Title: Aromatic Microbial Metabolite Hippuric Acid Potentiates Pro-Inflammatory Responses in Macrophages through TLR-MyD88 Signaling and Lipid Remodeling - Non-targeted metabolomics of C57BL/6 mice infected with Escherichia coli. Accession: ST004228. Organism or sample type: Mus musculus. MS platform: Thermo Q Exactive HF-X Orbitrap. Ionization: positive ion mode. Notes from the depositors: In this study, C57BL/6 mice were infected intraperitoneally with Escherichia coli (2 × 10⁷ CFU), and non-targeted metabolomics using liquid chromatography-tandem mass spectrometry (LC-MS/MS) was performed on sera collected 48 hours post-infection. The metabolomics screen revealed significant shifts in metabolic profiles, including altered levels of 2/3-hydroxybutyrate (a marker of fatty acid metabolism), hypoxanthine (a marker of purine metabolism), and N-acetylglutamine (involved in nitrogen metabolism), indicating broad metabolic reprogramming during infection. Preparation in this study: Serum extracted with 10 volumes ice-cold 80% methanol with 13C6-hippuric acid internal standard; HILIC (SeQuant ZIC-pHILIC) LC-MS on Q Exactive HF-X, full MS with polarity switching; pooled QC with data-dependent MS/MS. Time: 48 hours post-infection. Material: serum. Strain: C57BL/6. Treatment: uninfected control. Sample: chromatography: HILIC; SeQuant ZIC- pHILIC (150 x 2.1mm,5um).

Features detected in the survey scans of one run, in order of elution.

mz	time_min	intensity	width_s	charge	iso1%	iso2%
363.2171	1.52	2.1e6	13	1	25	-
125.0965	1.52	1.2e6	18	-	-	-
603.2939	1.52	1.1e6	18	-	-	-
291.1960	1.52	6.0e5	23	-	-	-
197.1541	1.52	5.5e5	27	-	-	-
151.0758	1.52	5.4e5	17	-	-	-
267.1233	1.52	5.0e5	21	-	-	-
283.1182	1.52	3.9e5	7	-	-	-
295.1546	1.52	3.3e5	8	-	-	-
297.2066	1.52	3.3e5	9	-	-	-
209.1178	1.54	1.9e6	16	-	-	-
167.1071	1.54	1.3e6	17	-	-	-
361.2743	1.54	1.2e6	19	-	-	-
139.1121	1.54	1.1e6	22	-	-	-
127.0757	1.54	9.5e5	18	-	-	-
271.1545	1.54	8.1e5	17	-	-	-
267.1596	1.54	7.9e5	21	-	-	-
251.1648	1.54	7.5e5	21	-	-	-
274.1654	1.54	6.6e5	16	-	-	-
169.1228	1.54	6.5e5	21	-	-	-
188.1286	1.54	6.0e5	10	-	-	-
185.1177	1.54	5.1e5	13	-	-	-
191.1435	1.54	4.7e5	22	-	-	-
177.0914	1.54	4.5e5	8	-	-	-
290.1966	1.54	4.3e5	16	-	-	-
255.1232	1.54	3.4e5	15	-	-	-
157.1227	1.54	3.2e5	8	-	-	-
243.1021	1.56	2.4e6	18	1	18	-
211.1334	1.56	1.7e6	23	-	-	-
139.0757	1.56	1.5e6	18	-	-	-
109.0651	1.56	1.5e6	21	-	-	-
188.1650	1.56	1.3e6	16	-	-	-
113.0600	1.56	1.2e6	21	-	-	-
246.1705	1.56	9.2e5	15	-	-	-
415.3211	1.56	6.3e5	21	-	-	-
323.0590	1.56	6.3e5	21	-	-	-
297.1702	1.56	6.0e5	15	-	-	-
221.1178	1.56	5.5e5	17	-	-	-
123.0444	1.56	5.1e5	9	-	-	-
153.1278	1.56	5.1e5	28	-	-	-
335.2221	1.56	5.1e5	15	-	-	-
269.1388	1.56	4.9e5	12	-	-	-
360.2386	1.56	4.7e5	19	-	-	-
211.0970	1.56	4.4e5	15	-	-	-
113.0964	1.56	3.7e5	20	-	-	-
226.1806	1.56	3.5e5	6	-	-	-
97.0651	1.58	4.3e6	17	-	-	-
111.0808	1.58	2.5e6	15	-	-	-
121.1015	1.58	2.5e6	27	-	-	-
137.0965	1.58	1.9e6	19	-	-	-
107.0859	1.58	1.8e6	27	-	-	-
195.1385	1.58	1.5e6	26	-	-	-
153.0914	1.58	1.4e6	18	-	-	-
165.0915	1.58	1.3e6	28	-	-	-
228.1964	1.58	1.3e6	13	-	-	-
239.1283	1.58	9.7e5	22	-	-	-
99.0807	1.58	8.9e5	15	-	-	-
304.2487	1.58	7.8e5	25	-	-	-
213.1126	1.58	6.4e5	22	-	-	-
244.1549	1.58	5.9e5	16	-	-	-
285.1701	1.58	5.2e5	11	-	-	-
193.1391	1.58	5.0e5	16	-	-	-
244.1912	1.58	4.9e5	4	-	-	-
249.1491	1.58	4.7e5	16	-	-	-
207.1021	1.58	4.5e5	17	-	-	-
325.2014	1.58	4.3e5	15	-	-	-
277.1804	1.58	4.1e5	13	-	-	-
320.2073	1.58	4.1e5	13	-	-	-
211.1698	1.58	3.8e5	18	-	-	-
153.0550	1.58	3.7e5	10	-	-	-
265.1440	1.58	3.6e5	18	-	-	-
223.0752	1.58	3.5e5	7	-	-	-
122.0815	1.58	3.3e5	8	-	-	-
141.0914	1.60	1.7e6	20	-	-	-
99.0444	1.60	1.7e6	19	-	-	-
357.2793	1.60	1.6e6	18	-	-	-
181.1228	1.60	1.4e6	20	-	-	-
410.3272	1.60	1.1e6	13	-	-	-
125.0601	1.60	9.9e5	19	-	-	-
197.1178	1.60	9.7e5	17	-	-	-
184.0610	1.60	9.2e5	13	-	-	-
244.1867	1.60	6.6e5	15	-	-	-
232.1549	1.60	5.9e5	15	-	-	-
199.1334	1.60	5.4e5	16	-	-	-
157.0864	1.60	5.4e5	16	-	-	-
105.0338	1.60	4.2e5	18	-	-	-
205.0865	1.60	3.7e5	17	-	-	-
169.0863	1.62	3.5e6	13	-	-	-
115.0757	1.62	2.3e6	21	-	-	-
101.0600	1.62	1.5e6	17	-	-	-
73.0650	1.62	1.4e6	18	-	-	-
262.1654	1.62	1.2e6	18	-	-	-
215.1283	1.62	9.5e5	10	-	-	-
340.0856	1.62	8.9e5	25	-	-	-
131.0706	1.62	7.5e5	15	-	-	-
269.1753	1.62	6.3e5	21	-	-	-
306.1916	1.62	5.5e5	15	-	-	-
290.1602	1.62	5.4e5	8	-	-	-
322.1866	1.62	3.7e5	7	-	-	-
117.0913	1.62	3.6e5	22	-	-	-
58.0384	1.63	2.0e6	3	-	-	-
155.1070	1.63	1.5e6	18	-	-	-
227.1283	1.63	1.4e6	17	-	-	-
260.1862	1.63	7.8e5	15	-	-	-
195.1021	1.63	7.7e5	17	-	-	-
229.1440	1.63	7.7e5	17	-	-	-
260.1497	1.63	7.6e5	12	-	-	-
192.1155	1.63	6.9e5	17	-	-	-
268.1913	1.63	6.5e5	15	-	-	-
129.0913	1.63	6.2e5	18	-	-	-
318.1917	1.63	6.2e5	17	-	-	-
155.0707	1.63	5.8e5	23	-	-	-
336.2021	1.63	5.6e5	15	-	-	-
127.1121	1.63	5.0e5	20	-	-	-
304.1760	1.63	4.6e5	19	-	-	-
283.1546	1.63	4.6e5	15	-	-	-
104.1072	1.65	2.1e6	7	-	-	-
317.2159	1.65	1.5e6	18	-	-	-
701.5604	1.65	1.2e6	19	-	-	-
171.1020	1.65	8.3e5	18	-	-	-
448.3429	1.65	6.2e5	15	-	-	-
85.0651	1.65	5.5e5	16	-	-	-
528.3098	1.65	5.5e5	7	-	-	-
266.1604	1.65	5.2e5	11	-	-	-
546.2837	1.65	4.8e5	15	-	-	-
358.2828	1.65	4.2e5	15	-	-	-
283.1758	1.65	4.0e5	8	-	-	-
278.1862	1.67	5.2e6	16	2	41	-
485.3595	1.67	1.8e6	22	-	-	-
298.1148	1.67	1.1e6	13	-	-	-
462.2680	1.67	7.4e5	15	-	-	-
111.0444	1.67	7.3e5	23	-	-	-
58.4760	1.67	3.5e5	6	-	-	-
703.5765	1.69	2.0e6	17	1	50	-
183.1021	1.69	1.8e6	29	-	-	-
500.2780	1.69	1.6e6	16	-	-	-
346.2229	1.69	1.2e6	16	-	-	-
362.7595	1.69	8.5e5	15	-	-	-
130.0867	1.69	6.6e5	6	-	-	-
248.1498	1.69	6.3e5	11	-	-	-
293.1753	1.69	4.9e5	19	-	-	-
250.1807	1.69	4.4e5	18	-	-	-
243.1233	1.69	3.9e5	12	-	-	-
149.1176	1.71	2.3e6	21	-	-	-
480.2787	1.71	1.6e6	16	-	-	-
572.3726	1.71	1.4e6	12	-	-	-
552.4038	1.71	1.3e6	17	-	-	-
504.3095	1.71	1.1e6	20	-	-	-
124.9999	1.71	7.4e5	4	-	-	-
568.3199	1.71	7.3e5	7	-	-	-
702.5637	1.71	6.8e5	9	-	-	-
86.0965	1.71	5.9e5	7	-	-	-
104.1072	1.73	2.8e6	4	-	-	-
590.3827	1.73	2.7e6	15	1	32	-
424.3427	1.73	2.0e6	13	-	-	-
347.2222	1.73	1.5e6	22	-	-	-
555.3651	1.73	1.5e6	19	-	-	-
533.3263	1.73	1.4e6	18	-	-	-
63.2592	1.73	1.0e6	19	-	-	-
278.1604	1.73	7.6e5	13	-	-	-
498.2895	1.73	5.7e5	11	-	-	-
452.2781	1.73	4.5e5	4	-	-	-
570.3568	1.75	5.7e6	19	1	39	-
426.3585	1.75	3.9e6	15	1	29	-
63.1478	1.75	3.9e6	19	-	-	-
538.3878	1.75	3.1e6	20	1	28	-
58.3739	1.75	1.8e6	19	-	-	-
142.0834	1.75	1.5e6	17	-	-	-
510.3926	1.75	1.1e6	14	-	-	-
60.7051	1.75	1.1e6	19	-	-	-
476.2775	1.75	6.0e5	11	-	-	-
190.0867	1.75	5.3e5	10	-	-	-
344.2283	1.75	5.1e5	13	-	-	-
524.4699	1.75	5.1e5	9	-	-	-
550.3879	1.76	5.6e6	16	1	31	-
302.1967	1.76	4.1e6	15	1	20	-
480.3094	1.76	4.0e6	16	1	26	-
156.1119	1.76	1.4e6	12	-	-	-
544.3645	1.76	1.4e6	11	-	-	-
60.5926	1.76	1.3e6	19	-	-	-
142.0851	1.76	1.3e6	17	-	-	-
502.3293	1.76	1.2e6	18	-	-	-
166.1442	1.76	1.2e6	22	-	-	-
566.3249	1.76	9.1e5	18	-	-	-
528.2997	1.76	7.9e5	18	-	-	-
428.3742	1.76	7.8e5	11	-	-	-
290.1603	1.76	3.7e5	7	-	-	-
174.1493	1.78	6.2e6	21	-	-	-
60.4816	1.78	5.1e6	18	-	-	-
63.1483	1.78	3.6e6	17	-	-	-
400.3428	1.78	3.2e6	19	-	-	-
131.0928	1.78	2.7e6	19	-	-	-
58.1504	1.78	2.1e6	16	-	-	-
58.3744	1.78	2.0e6	16	-	-	-
136.0851	1.78	1.8e6	18	-	-	-
60.5931	1.78	1.5e6	16	-	-	-
506.3617	1.78	1.2e6	14	-	-	-
60.7056	1.78	1.1e6	17	-	-	-
63.2598	1.78	1.1e6	18	-	-	-
124.9995	1.78	1.1e6	10	-	-	-
509.3807	1.78	1.0e6	19	-	-	-
425.3463	1.78	8.1e5	11	-	-	-
131.3436	1.78	7.6e5	19	-	-	-
424.3064	1.78	6.9e5	12	-	-	-
142.3359	1.78	4.7e5	12	-	-	-
60.4811	1.80	5.1e6	20	-	-	-
130.5872	1.80	3.4e6	7	-	-	-
131.0912	1.80	3.1e6	20	-	-	-
130.5885	1.80	2.7e6	7	-	-	-
58.1500	1.80	2.0e6	18	-	-	-
536.3723	1.80	2.0e6	16	-	-	-
136.0834	1.80	1.9e6	20	-	-	-
398.3271	1.80	1.4e6	14	-	-	-
496.2477	1.80	1.3e6	18	-	-	-
130.8382	1.80	8.5e5	20	-	-	-
131.3421	1.80	7.9e5	21	-	-	-
60.2572	1.80	7.0e5	16	-	-	-
122.0967	1.80	6.6e5	17	-	-	-
142.3344	1.80	6.2e5	12	-	-	-
136.3358	1.80	6.0e5	13	-	-	-
136.5889	1.80	5.7e5	13	-	-	-
136.5875	1.80	5.5e5	18	-	-	-
57.9260	1.82	6.2e6	18	-	-	-
523.3506	1.82	4.9e6	18	-	-	-
496.4342	1.82	1.3e6	12	-	-	-
136.3344	1.82	6.5e5	19	-	-	-
481.2823	1.82	6.2e5	15	-	-	-
86.0962	1.82	5.3e5	12	-	-	-
304.2204	1.82	4.5e5	7	-	-	-
522.3792	1.84	2.0e6	20	-	-	-
222.0587	1.84	1.3e6	6	-	-	-
504.3454	1.84	9.7e5	20	-	-	-
503.3320	1.84	9.2e5	17	-	-	-
60.2576	1.84	6.4e5	17	-	-	-
71.0722	1.84	6.1e5	13	-	-	-
57.9265	1.86	6.0e6	17	-	-	-
508.3409	1.86	5.7e6	17	1	31	-
130.3343	1.86	2.3e6	18	-	-	-
496.3743	1.86	2.3e6	13	-	-	-
130.3359	1.86	2.0e6	17	-	-	-
496.2988	1.86	1.7e6	13	-	-	-
521.3208	1.86	1.6e6	13	-	-	-
496.2531	1.86	1.5e6	14	-	-	-
208.0973	1.86	1.5e6	11	-	-	-
520.2473	1.86	1.3e6	17	-	-	-
127.0304	1.86	6.8e5	17	-	-	-
396.3115	1.86	6.5e5	10	-	-	-
537.3755	1.86	6.0e5	17	-	-	-
55.2598	1.88	6.5e6	16	-	-	-
520.3589	1.88	5.8e6	13	1	29	-
124.3358	1.88	2.4e6	16	-	-	-
478.3304	1.88	1.9e6	12	1	46	-
520.3044	1.88	1.6e6	6	-	-	-
480.3458	1.88	1.5e6	16	1	34	-
520.4330	1.88	1.4e6	11	-	-	-
54.9244	1.88	9.9e5	9	-	-	-
512.3625	1.88	8.7e5	17	-	-	-
520.4092	1.88	8.6e5	11	-	-	-
127.0317	1.88	7.1e5	17	-	-	-
508.3773	1.90	3.2e6	19	-	-	-
124.3343	1.90	2.3e6	16	-	-	-
98.9844	1.90	1.3e6	26	-	-	-
520.3839	1.90	1.2e6	6	-	-	-
493.1409	1.90	1.0e6	10	-	-	-
86.0967	1.90	1.0e6	9	-	-	-
523.8098	1.90	9.4e5	16	-	-	-
516.9063	1.90	9.1e5	14	-	-	-
197.1178	1.90	6.4e5	9	-	-	-
419.7755	1.90	5.8e5	15	-	-	-
123.5798	1.90	4.9e5	9	-	-	-
56.7053	1.90	3.6e5	11	-	-	-
55.2594	1.91	6.3e6	16	-	-	-
482.3615	1.91	5.8e6	11	1	31	-
216.1963	1.91	4.2e6	11	-	-	-
104.1073	1.91	3.9e6	13	-	-	-
206.0816	1.91	1.4e6	7	-	-	-
584.3357	1.91	1.4e6	9	-	-	-
131.0494	1.91	1.4e6	6	-	-	-
174.1129	1.91	1.3e6	10	-	-	-
492.3096	1.91	8.8e5	11	-	-	-
156.1387	1.91	8.6e5	22	-	-	-
120.0811	1.91	8.4e5	11	-	-	-
253.1552	1.91	7.6e5	38	-	-	-
184.0703	1.91	6.6e5	19	-	-	-
506.3252	1.91	6.2e5	16	-	-	-
534.3562	1.91	5.5e5	16	-	-	-
599.3911	1.91	5.0e5	4	-	-	-
283.1755	1.91	5.0e5	11	-	-	-
165.0915	1.91	4.9e5	35	-	-	-
256.1313	1.91	4.0e5	10	-	-	-
370.2958	1.93	4.0e6	10	-	-	-
520.3225	1.93	2.9e6	7	-	-	-
496.3130	1.93	2.8e6	14	-	-	-
520.3112	1.93	2.7e6	17	-	-	-
522.3645	1.93	2.5e6	11	-	-	-
560.3357	1.93	1.8e6	8	1	37	-
540.3672	1.93	1.5e6	8	-	-	-
368.2803	1.93	1.5e6	7	-	-	-
499.5720	1.93	8.5e5	13	-	-	-
54.9241	1.93	8.5e5	12	-	-	-
123.5808	1.93	5.0e5	7	-	-	-
235.1699	1.93	4.4e5	13	-	-	-
344.2802	1.95	2.2e6	7	-	-	-
343.2961	1.95	1.4e6	6	-	-	-
536.3358	1.95	1.4e6	8	-	-	-
521.3715	1.95	1.2e6	18	-	-	-
454.3300	1.95	1.0e6	4	-	-	-
227.1283	1.95	6.4e5	31	-	-	-
496.2810	1.95	6.3e5	10	-	-	-
414.3223	1.95	5.6e5	8	-	-	-
512.3361	1.97	6.9e6	6	1	32	-
91.0545	1.97	5.9e6	7	-	-	-
373.2744	1.97	4.6e6	6	1	38	-
316.2489	1.97	3.3e6	4	-	-	-
212.1498	1.97	3.1e6	6	-	-	-
342.2646	1.97	2.1e6	7	-	-	-
89.0600	1.97	1.9e6	4	-	-	-
138.0918	1.97	1.6e6	4	-	-	-
167.1071	1.97	1.4e6	6	-	-	-
133.0863	1.97	1.4e6	6	-	-	-
386.2910	1.97	1.4e6	3	-	-	-
328.2489	1.97	1.4e6	4	-	-	-
160.0973	1.97	1.2e6	7	-	-	-
209.1178	1.97	7.7e5	8	-	-	-
237.1855	1.97	4.5e5	8	-	-	-
95.0494	1.97	3.2e5	9	-	-	-
198.0531	1.99	5.1e6	9	-	-	-
124.0859	1.99	2.9e6	4	-	-	-
221.1704	1.99	2.2e6	7	-	-	-
118.0655	1.99	2.0e6	4	-	-	-
115.0870	1.99	1.6e6	3	-	-	-
181.0694	1.99	1.5e6	3	-	-	-
247.1083	1.99	1.2e6	3	-	-	-
185.0829	1.99	1.1e6	3	-	-	-
302.2155	1.99	1.1e6	6	-	-	-
222.0532	1.99	1.1e6	7	-	-	-
146.0816	1.99	1.0e6	4	-	-	-
139.0758	1.99	9.1e5	3	-	-	-
109.0651	1.99	8.0e5	15	-	-	-
326.3787	1.99	7.2e5	16	-	-	-
125.0601	1.99	7.0e5	8	-	-	-
107.0706	1.99	6.1e5	8	-	-	-
127.0757	1.99	5.9e5	8	-	-	-
181.1228	1.99	5.7e5	55	-	-	-
211.1335	1.99	5.0e5	57	-	-	-
377.2635	1.99	4.7e5	47	-	-	-
184.1701	1.99	4.7e5	10	-	-	-
156.1024	1.99	4.4e5	6	-	-	-
136.1053	1.99	4.3e5	22	-	-	-
101.0707	1.99	3.8e5	9	-	-	-
310.2382	2.01	1.1e6	16	-	-	-
124.0972	2.01	1.0e6	21	-	-	-
263.2374	2.01	6.9e5	39	-	-	-
223.0643	2.01	5.8e5	19	-	-	-
474.1965	2.01	5.2e5	7	-	-	-
257.1502	2.01	5.0e5	9	-	-	-
93.0702	2.01	3.6e5	35	-	-	-
222.1130	2.01	3.4e5	21	-	-	-
707.4291	2.01	3.2e5	13	-	-	-
88.0760	2.03	3.6e6	11	-	-	-
194.1181	2.03	1.7e6	12	-	-	-
53.0231	2.03	1.2e6	15	-	-	-
294.8617	2.03	6.3e5	19	3	74	-
284.2953	2.03	4.7e5	25	-	-	-
239.1065	2.03	4.6e5	6	-	-	-
213.0926	2.03	4.4e5	10	-	-	-
333.2066	2.03	4.2e5	15	-	-	-
155.1296	2.03	3.6e5	9	-	-	-
279.1234	2.03	3.3e5	19	-	-	-
224.1287	2.04	3.1e6	15	1	15	-
122.0815	2.04	1.4e6	15	-	-	-
234.0776	2.04	9.9e5	11	-	-	-
53.0235	2.04	9.9e5	12	-	-	-
239.1647	2.04	8.9e5	38	-	-	-
112.0872	2.04	7.0e5	16	-	-	-
121.0652	2.04	3.4e5	28	-	-	-
118.0866	2.06	6.9e6	4	-	-	-
59.0607	2.06	2.2e6	38	-	-	-
105.0743	2.06	1.0e6	12	-	-	-
213.0952	2.06	7.3e5	9	-	-	-
338.3424	2.06	6.0e5	43	-	-	-
147.0808	2.06	3.6e5	9	-	-	-
369.3524	2.06	3.2e5	10	-	-	-
315.1590	2.08	5.8e5	9	-	-	-
111.0669	2.08	3.5e5	9	-	-	-
462.1475	2.08	3.5e5	43	-	-	-
574.3182	2.08	3.5e5	17	-	-	-
61.0400	2.10	1.6e6	20	-	-	-
173.0813	2.10	8.6e5	72	-	-	-
215.0948	2.10	4.6e5	13	-	-	-
118.0866	2.12	6.2e6	6	-	-	-
129.0914	2.12	3.8e5	28	-	-	-
168.0694	2.12	3.3e5	28	-	-	-
179.1072	2.14	4.5e5	40	-	-	-
118.0866	2.19	4.7e6	41	-	-	-
104.1073	2.19	1.4e6	8	-	-	-
218.1109	2.19	3.3e5	20	-	-	-
185.1290	2.21	7.6e5	39	-	-	-
522.3784	2.23	4.5e5	15	-	-	-
521.3669	2.23	3.4e5	11	-	-	-
